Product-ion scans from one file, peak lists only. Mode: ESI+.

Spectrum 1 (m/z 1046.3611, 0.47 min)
-----
> 943.5841 100
> 1043.0444 90
> 771.1155 89
> 441.2735 87
> 631.1730 85
> 503.3050 84
-----

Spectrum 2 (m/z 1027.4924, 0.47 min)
-----
> 441.2699 100
> 617.3784 83
> 414.2681 71
> 811.5123 68
> 529.3191 68
> 464.6038 66
-----

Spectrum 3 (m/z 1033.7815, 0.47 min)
-----
> 986.6180 100
> 898.5542 85
> 564.1902 71
> 698.1177 71
> 529.3315 65
> 441.2737 64
> 617.3826 61
> 503.3243 61
> 415.2546 61
> 678.4216 60
-----

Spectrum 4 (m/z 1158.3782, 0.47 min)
-----
> 617.3763 100
> 1031.6396 86
> 983.9562 86
> 828.5172 80
> 1004.6402 76
> 767.4791 73
> 691.0336 70
> 766.4790 68
> 485.2955 67
> 601.6658 66
> 573.3524 64
> 1120.6510 60
> 529.3190 59
> 666.9885 57
-----

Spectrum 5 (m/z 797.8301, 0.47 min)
-----
> 503.3144 100
-----

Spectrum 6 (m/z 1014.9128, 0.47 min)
-----
> 458.2926 100
> 415.2587 85
> 441.2690 85
> 854.7819 80
> 608.7379 75
> 997.9073 73
> 486.2936 67
-----

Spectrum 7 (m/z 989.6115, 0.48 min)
-----
> 441.2708 100
> 943.5792 42
> 502.3245 38
> 942.5864 38
> 485.2981 35
> 547.3332 34
> 617.3743 34
> 986.6193 33
> 529.3224 33
> 652.4240 32
> 415.2544 32
> 696.4379 32
> 458.2978 31
> 503.3127 30
-----

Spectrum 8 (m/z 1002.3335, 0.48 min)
-----
> 441.2691 100
> 987.6003 42
> 459.2811 41
> 414.2659 37
> 740.4612 37
> 635.3828 37
> 503.3141 36
> 828.5065 36
> 617.3755 35
> 458.2971 34
> 502.3270 31
> 916.5779 31
> 612.9276 28
> 556.3677 26
-----

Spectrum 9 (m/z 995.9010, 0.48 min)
-----
> 414.2693 100
> 987.6042 82
> 784.4833 78
> 810.4981 74
> 441.2711 73
> 855.5272 73
> 529.3260 73
> 902.2437 72
> 459.2837 70
-----

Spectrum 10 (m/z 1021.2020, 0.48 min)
-----
> 943.5922 100
> 837.5104 95
> 900.5642 94
> 441.2728 91
> 415.2498 91
> 503.3089 88
> 505.9118 86
> 740.4749 85
> 414.2736 78
> 431.0137 70
-----

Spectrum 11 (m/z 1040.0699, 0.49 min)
-----
> 769.1290 100
> 403.3943 74
-----

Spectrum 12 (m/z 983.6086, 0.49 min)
-----
> 441.2709 100
> 679.4197 48
> 485.2994 48
> 547.3348 46
> 573.3465 44
> 414.2707 38
> 458.2973 38
> 590.3758 38
> 767.4800 37
> 811.4951 33
> 529.3238 32
> 898.5534 32
> 502.3231 30
> 736.9586 29
-----

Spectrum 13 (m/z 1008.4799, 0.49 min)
-----
> 547.3401 100
> 529.3231 100
> 768.4792 91
> 485.3028 90
> 441.2701 89
> 458.2931 89
> 852.9569 87
> 502.3193 81
> 766.4754 70
> 459.2838 65
> 631.2153 64
> 415.2587 62
> 474.0247 61
> 414.7053 58
-----

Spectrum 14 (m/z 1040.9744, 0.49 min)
-----
> 441.2696 100
> 547.3354 54
> 942.5856 53
> 458.2941 44
> 617.3772 42
> 546.3498 40
> 502.3214 40
> 529.3271 35
> 942.7724 35
> 634.4050 34
> 812.5007 34
> 415.2562 33
> 573.3477 33
> 485.2961 32
-----

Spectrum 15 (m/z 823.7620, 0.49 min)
-----
> 724.4391 100
> 415.2546 94
> 459.2814 92
> 485.2960 91
> 723.4462 88
> 547.3411 84
> 635.3880 83
> 767.4826 81
> 441.2709 80
> 678.4340 77
> 679.4124 77
> 696.4393 71
> 503.3053 67
-----

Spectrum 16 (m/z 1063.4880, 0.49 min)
-----
> 722.4619 100
> 415.2549 65
> 855.5285 63
> 441.2707 61
> 1004.6234 57
> 485.2943 52
> 547.3397 52
> 812.5162 50
> 942.5751 47
> 661.4005 46
> 679.4161 45
> 1030.6390 44
> 854.5380 44
> 766.4852 44
-----

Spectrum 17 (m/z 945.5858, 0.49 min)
-----
> 441.2713 100
> 415.2584 96
> 485.2973 73
> 459.2820 46
> 591.3657 44
> 529.3239 41
> 502.3219 36
> 414.2693 36
> 811.5038 35
> 547.3416 34
> 573.3488 34
> 503.3052 32
> 738.4446 31
> 828.5069 30
-----

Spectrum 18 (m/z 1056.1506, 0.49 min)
-----
> 441.2694 100
> 855.5175 76
> 854.5359 76
> 1031.6514 75
> 529.3238 73
> 573.3475 70
> 899.5510 69
> 723.4435 68
> 986.6068 67
> 459.2864 65
> 925.5742 63
> 591.3635 62
> 458.2951 61
> 943.5876 61
-----

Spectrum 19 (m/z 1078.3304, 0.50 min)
-----
> 1074.6649 100
> 441.2677 92
> 529.3246 60
> 546.3476 56
> 1048.6460 52
> 722.4559 51
> 986.6044 48
> 415.2550 46
> 414.2709 44
> 855.5311 43
> 766.4807 42
> 898.5515 42
> 810.5037 41
> 916.5818 40
-----

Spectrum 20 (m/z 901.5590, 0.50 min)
-----
> 441.2704 100
> 723.4402 77
> 415.2556 74
> 459.2827 40
> 485.2986 38
> 899.5527 36
> 872.5511 35
> 635.3869 34
> 414.2716 32
> 458.2948 31
> 855.5264 27
> 529.3248 26
> 503.3098 26
> 617.3732 26
-----

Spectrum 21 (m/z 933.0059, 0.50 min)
-----
> 485.2973 100
> 573.3520 93
> 441.2693 88
> 811.5318 86
> 503.3082 86
> 590.3701 83
> 854.5326 83
> 529.3269 82
> 679.4277 79
> 767.4710 73
> 459.2811 68
> 415.2529 66
> 635.3910 65
> 766.4771 65
-----

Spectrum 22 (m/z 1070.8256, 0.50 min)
-----
> 441.2719 100
> 986.6251 53
> 485.2955 52
> 1030.6504 46
> 855.5335 44
> 943.5750 42
> 458.2991 40
> 573.3467 37
> 591.3625 36
> 1031.6365 33
> 415.2530 33
> 529.3196 33
> 899.5673 32
> 722.4541 30
-----

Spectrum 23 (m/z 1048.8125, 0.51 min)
-----
> 899.5652 100
> 441.2682 92
> 502.3222 91
> 458.2976 90
> 942.5787 83
> 855.5320 80
> 943.5814 79
> 916.5717 79
> 722.4579 72
> 1030.6282 68
> 415.2570 67
> 573.3528 67
> 547.3355 67
> 591.3604 63
-----

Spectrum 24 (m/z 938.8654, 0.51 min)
-----
> 415.2577 100
> 766.4810 89
> 485.2982 88
> 441.2714 50
> 459.2834 48
> 855.5363 44
> 529.3253 44
> 723.4470 41
> 898.5585 40
> 811.5035 39
> 590.3798 36
> 810.5106 36
> 503.3140 34
> 679.4163 33
-----

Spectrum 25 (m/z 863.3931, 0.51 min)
-----
> 415.2539 100
> 503.3122 98
> 547.3366 96
> 441.2691 77
> 591.3583 74
> 828.5126 71
> 659.0756 71
> 810.5145 65
-----

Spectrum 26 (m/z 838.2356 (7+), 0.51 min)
-----
> 5693.0825 100
> 459.2820 76
> 943.5786 68
> 810.6596 68
> 458.3021 64
> 517.9012 61
> 441.2747 59
> 591.3626 58
> 1245.6017 56
> 592.2822 48
> 449.9196 47
-----

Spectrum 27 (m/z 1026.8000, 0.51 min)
-----
> 441.2706 100
> 854.5397 76
> 617.3777 63
> 916.5818 62
> 942.5809 62
> 485.2975 62
> 547.3305 61
> 459.2807 60
> 573.3511 60
> 695.9531 59
> 458.2964 59
> 590.3741 57
> 502.3244 50
> 546.3480 49
-----

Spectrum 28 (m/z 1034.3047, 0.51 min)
-----
> 485.3016 100
> 441.2705 94
> 723.4503 84
> 459.2824 77
> 854.5344 76
> 573.3478 73
> 793.4821 73
> 811.5006 63
> 546.3507 62
> 1004.6219 60
> 442.2717 57
> 943.5909 57
> 591.3581 54
> 855.0312 52
-----

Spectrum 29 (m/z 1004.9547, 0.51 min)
-----
> 441.2702 100
> 916.5517 92
> 899.5540 83
> 415.2551 81
> 828.5100 74
> 485.2975 66
> 502.3255 62
> 537.5762 61
> 749.4583 61
> 434.1403 59
-----

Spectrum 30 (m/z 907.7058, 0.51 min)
-----
> 441.2702 100
> 810.5128 45
> 415.2554 37
> 898.5534 34
> 679.4302 30
> 458.2959 28
> 722.4491 26
> 546.3499 24
> 529.3276 24
> 811.4966 24
> 547.3336 23
> 591.3660 22
> 637.5322 22
> 469.0743 20
-----

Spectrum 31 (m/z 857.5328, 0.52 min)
-----
> 441.2685 100
> 415.2562 100
> 679.4223 71
> 855.5250 64
> 459.2857 60
> 766.4811 54
> 725.4588 50
> 488.3055 49
-----

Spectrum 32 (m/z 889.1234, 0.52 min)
-----
> 503.3041 100
> 488.0505 73
> 651.8462 72
> 543.7456 70
> 458.7979 65
-----

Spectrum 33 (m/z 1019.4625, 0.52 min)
-----
> 441.2729 100
> 635.3907 75
> 547.3424 74
> 415.2558 72
> 458.2956 69
> 588.4067 54
-----

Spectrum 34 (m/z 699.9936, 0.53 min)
-----
> 459.2812 100
> 532.1757 78
> 503.3107 69
> 415.2574 67
> 419.6289 55
-----

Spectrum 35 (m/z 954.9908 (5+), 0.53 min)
-----
> 4581.6768 100
> 3710.6716 89
> 1291.2338 83
> 1576.9727 78
> 924.6334 72
> 634.1572 67
> 404.3422 59
> 398.9065 56
-----

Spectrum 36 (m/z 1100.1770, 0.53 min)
-----
> 924.9820 100
> 547.3428 84
> 778.7309 84
> 706.8344 80
> 809.4664 77
> 699.8855 77
> 441.2686 76
> 459.2817 72
> 552.6387 69
-----

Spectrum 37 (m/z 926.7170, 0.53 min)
-----
> 521.5320 100
> 474.2848 90
> 415.2570 90
> 441.2759 82
> 678.4014 81
-----

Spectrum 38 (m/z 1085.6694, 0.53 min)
-----
> 648.7549 100
> 441.2697 92
> 617.3678 91
> 892.9707 89
> 573.3527 75
> 608.7623 64
-----

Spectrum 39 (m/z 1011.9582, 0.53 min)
-----
> 749.5933 100
> 458.2963 79
> 474.2990 73
-----

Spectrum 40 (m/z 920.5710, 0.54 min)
-----
> 881.6674 100
> 699.0196 88
> 422.3981 87
> 634.6274 82
-----

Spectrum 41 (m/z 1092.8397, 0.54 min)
-----
> 415.2534 100
> 458.2970 83
> 849.5542 79
-----

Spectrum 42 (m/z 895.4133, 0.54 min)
-----
> 529.3229 100
> 824.9061 90
> 587.0385 80
> 467.4305 74
> 426.9192 72
-----

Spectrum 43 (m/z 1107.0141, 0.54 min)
-----
> 721.6238 100
> 555.1492 94
> 528.3369 90
> 492.9648 87
-----

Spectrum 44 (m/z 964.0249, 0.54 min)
-----
> 426.9938 100
> 441.2745 89
> 546.9063 81
> 495.4529 72
> 493.5656 69
-----

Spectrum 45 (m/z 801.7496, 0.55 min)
-----
> 453.4595 100
> 626.4903 98
-----

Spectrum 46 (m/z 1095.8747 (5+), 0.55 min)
-----
> 4991.3164 100
> 4610.9282 80
> 1013.5888 71
> 3305.7712 66
> 1738.9484 61
> 956.6683 52
> 624.3961 50
> 549.5365 48
> 470.0863 42
-----

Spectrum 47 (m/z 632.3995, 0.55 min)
-----
> 428.9965 100
> 426.9928 24
> 415.2542 20
> 459.2827 19
> 503.3055 15
> 550.3977 14
> 534.9539 13
-----

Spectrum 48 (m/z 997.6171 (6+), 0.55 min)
-----
> 3870.1160 100
> 4861.8584 92
> 4375.3662 90
> 1440.5039 84
> 683.0968 69
-----

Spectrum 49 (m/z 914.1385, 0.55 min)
-----
> 829.9855 100
> 411.4550 99
> 708.7810 96
> 595.1334 92
> 690.5413 88
-----

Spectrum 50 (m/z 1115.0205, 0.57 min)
-----
> 435.8333 100
-----

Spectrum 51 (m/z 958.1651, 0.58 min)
-----
> 934.5313 100
> 616.1202 98
> 875.7589 84
> 725.3093 80
> 770.8426 80
-----

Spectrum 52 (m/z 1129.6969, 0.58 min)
-----
> 842.1592 100
> 620.7127 92
> 558.2277 90
-----

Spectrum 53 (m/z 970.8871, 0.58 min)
-----
> 813.1156 100
> 451.0532 99
> 833.2963 93
> 712.8259 89
-----

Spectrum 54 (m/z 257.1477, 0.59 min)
-----
> 140.0683 100
> 257.1472 14
> 80.9479 4
-----

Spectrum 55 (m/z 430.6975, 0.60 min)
-----
> 226.9516 100
> 158.9642 66
> 90.9767 38
-----

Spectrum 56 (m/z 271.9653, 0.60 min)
-----
> 214.0063 100
> 271.9648 17
> 136.0062 3
-----

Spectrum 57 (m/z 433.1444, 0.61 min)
-----
> 280.0919 100
> 375.0390 63
> 158.9639 38
> 226.9520 35
> 221.0184 33
> 228.9558 32
> 374.0370 27
> 160.9689 24
> 90.9767 22
> 104.1071 21
> 198.9743 7
> 191.0408 5
> 392.0516 4
-----

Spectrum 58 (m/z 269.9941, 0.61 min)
-----
> 134.0189 100
-----

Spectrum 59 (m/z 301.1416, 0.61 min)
-----
> 186.9121 100
> 301.1407 95
> 164.9305 55
> 96.9219 51
> 254.8996 50
> 165.0333 17
> 204.9230 7
> 164.0296 7
> 176.0658 5
> 232.9171 4
> 129.0275 4
> 180.9061 3
-----

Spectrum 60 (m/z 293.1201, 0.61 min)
-----
> 140.0684 100
> 118.0861 20
> 119.0898 13
> 246.8674 11
> 175.1195 10
> 186.9125 4
> 96.9218 4
> 98.9190 4
> 177.0251 4
> 293.1198 3
> 241.1307 3
-----

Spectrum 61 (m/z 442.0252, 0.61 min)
-----
> 374.0371 100
-----

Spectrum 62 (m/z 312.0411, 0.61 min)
-----
> 176.0658 100
> 176.0293 23
> 176.0412 9
> 176.0083 5
> 164.9301 4
> 244.8703 4
-----

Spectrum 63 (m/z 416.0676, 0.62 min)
-----
> 280.0923 100
> 280.0566 42
> 221.0190 41
> 355.9469 13
> 104.1072 12
> 164.9300 9
> 192.1354 8
> 140.9254 7
> 318.1992 7
> 127.0961 7
> 81.9111 6
> 186.8382 6
> 66.0712 5
-----

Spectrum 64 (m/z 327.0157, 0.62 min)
-----
> 191.0404 100
> 122.9244 16
-----

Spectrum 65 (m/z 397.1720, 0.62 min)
-----
> 260.8441 100
> 124.9229 39
> 192.9985 37
> 176.0661 33
> 135.0028 32
> 244.8708 13
> 328.8538 10
> 338.8170 9
> 280.0918 9
> 186.9140 8
> 288.8602 8
> 337.8047 7
> 134.0180 7
> 86.0345 6
-----

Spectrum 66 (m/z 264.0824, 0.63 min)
-----
> 264.0820 100
> 246.0715 25
> 134.0191 24
> 206.0556 16
> 228.0378 9
> 216.0611 7
> 168.9639 5
> 164.9303 3
> 146.9817 2
> 112.8957 2
> 190.0088 2
-----

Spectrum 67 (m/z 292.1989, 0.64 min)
-----
> 118.0863 100
> 175.1191 62
-----

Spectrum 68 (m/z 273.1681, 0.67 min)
-----
> 273.1673 100
> 156.0423 1
-----

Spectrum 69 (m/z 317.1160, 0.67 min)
-----
> 196.8781 100
> 180.9042 85
> 228.0377 51
> 202.8852 22
> 168.9641 16
> 270.8746 15
> 149.9518 12
> 102.0991 11
-----

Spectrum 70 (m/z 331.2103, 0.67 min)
-----
> 331.2093 100
> 219.0832 6
> 262.8420 1
> 240.0818 1
> 147.8146 1
> 98.9851 1
> 50.0488 1
-----

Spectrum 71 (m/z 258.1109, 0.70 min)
-----
> 104.1071 100
> 258.1106 47
> 184.0736 5
> 86.0965 3
> 124.9998 3
-----

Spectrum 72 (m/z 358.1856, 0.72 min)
-----
> 184.0735 100
> 175.1190 8
-----

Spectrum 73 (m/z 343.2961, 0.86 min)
-----
> 240.2322 100
-----

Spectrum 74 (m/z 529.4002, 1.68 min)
-----
> 184.0735 100
> 529.3990 3
-----

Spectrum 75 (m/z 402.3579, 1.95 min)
-----
> 283.2630 100
> 402.3576 51
> 91.3740 5
-----

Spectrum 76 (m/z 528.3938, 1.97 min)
-----
> 184.0737 100
> 104.1073 92
> 528.3917 31
> 510.3853 12
> 220.9317 8
> 133.9006 8
> 58.8919 6
> 74.0199 6
-----

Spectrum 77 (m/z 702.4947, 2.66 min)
-----
> 91.3746 100
> 66.9693 20
> 57.5695 18
> 99.9442 17
> 59.9998 16
-----

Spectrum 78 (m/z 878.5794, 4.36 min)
-----
> 471.2382 100
> 527.2988 68
> 415.1764 32
> 619.2944 24
> 581.2450 19
> 634.6743 19
> 178.0011 19
> 266.0662 17
> 285.0067 16
-----

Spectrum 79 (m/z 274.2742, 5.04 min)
-----
> 274.2741 100
> 249.3836 1
> 82.0975 1
> 154.5950 1
> 109.4711 1
> 125.9422 1
-----

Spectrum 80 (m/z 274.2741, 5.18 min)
-----
> 274.2741 100
> 271.4848 1
> 175.3589 1
> 138.3439 1
> 66.8859 1
-----

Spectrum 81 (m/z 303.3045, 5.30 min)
-----
> 303.3069 100
> 287.1585 11
> 276.5269 10
> 69.9650 9
-----

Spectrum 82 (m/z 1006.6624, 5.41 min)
-----
> 635.2469 100
> 415.1754 94
> 653.2584 90
> 487.1963 69
> 599.3165 66
> 527.2983 55
> 321.1317 50
> 691.3067 47
> 543.2542 45
> 747.3686 42
> 581.3109 40
> 563.2244 36
> 377.1958 35
> 469.1836 34
-----

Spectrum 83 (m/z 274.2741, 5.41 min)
-----
> 274.2740 100
> 140.2151 1
> 169.0986 1
> 70.1047 1
-----

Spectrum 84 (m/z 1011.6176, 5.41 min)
-----
> 1011.6177 100
> 449.7049 4
> 295.1875 4
> 603.0851 4
-----

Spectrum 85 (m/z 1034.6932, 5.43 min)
-----
> 214.0680 100
> 581.8797 93
> 892.7177 90
> 93.9675 87
-----

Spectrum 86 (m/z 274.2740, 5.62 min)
-----
> 274.2739 100
> 91.3742 2
> 219.3783 1
> 190.5319 1
-----

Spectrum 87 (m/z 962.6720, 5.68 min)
-----
> 87.0433 100
> 592.2911 99
> 305.1604 87
> 271.2932 81
-----

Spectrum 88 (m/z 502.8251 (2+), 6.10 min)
-----
> 386.8369 100
> 404.8484 76
> 284.8887 54
> 164.9299 24
> 368.8243 23
> 266.8773 22
> 306.8709 11
> 262.9060 5
> 88.1121 4
> 288.8591 3
-----

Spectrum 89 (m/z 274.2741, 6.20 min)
-----
> 274.2738 100
-----

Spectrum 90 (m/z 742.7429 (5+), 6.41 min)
-----
> 546.7885 100
> 528.7772 49
> 644.7657 21
> 2960.6860 9
> 626.7602 9
> 2950.5999 9
> 980.1522 8
> 550.7521 8
> 973.9920 7
> 905.6277 7
> 510.7654 7
> 361.7070 6
> 277.9433 6
> 273.7142 6
-----

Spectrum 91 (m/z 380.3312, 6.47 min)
-----
> 380.3313 100
> 152.2566 1
> 240.6312 1
> 110.0820 1
-----

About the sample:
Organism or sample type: Homo sapiens
MS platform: Thermo Q Exactive Orbitrap
Run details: genotype: wild type control; strain: 22Rv1; material: prostate cancer cells; extract: butanol-methanol 1:1; chromatography: Reversed phase; Acquity CSH C18 (100 x 2.1mm, 1.7um); condition: 22rv1_CTL
Study: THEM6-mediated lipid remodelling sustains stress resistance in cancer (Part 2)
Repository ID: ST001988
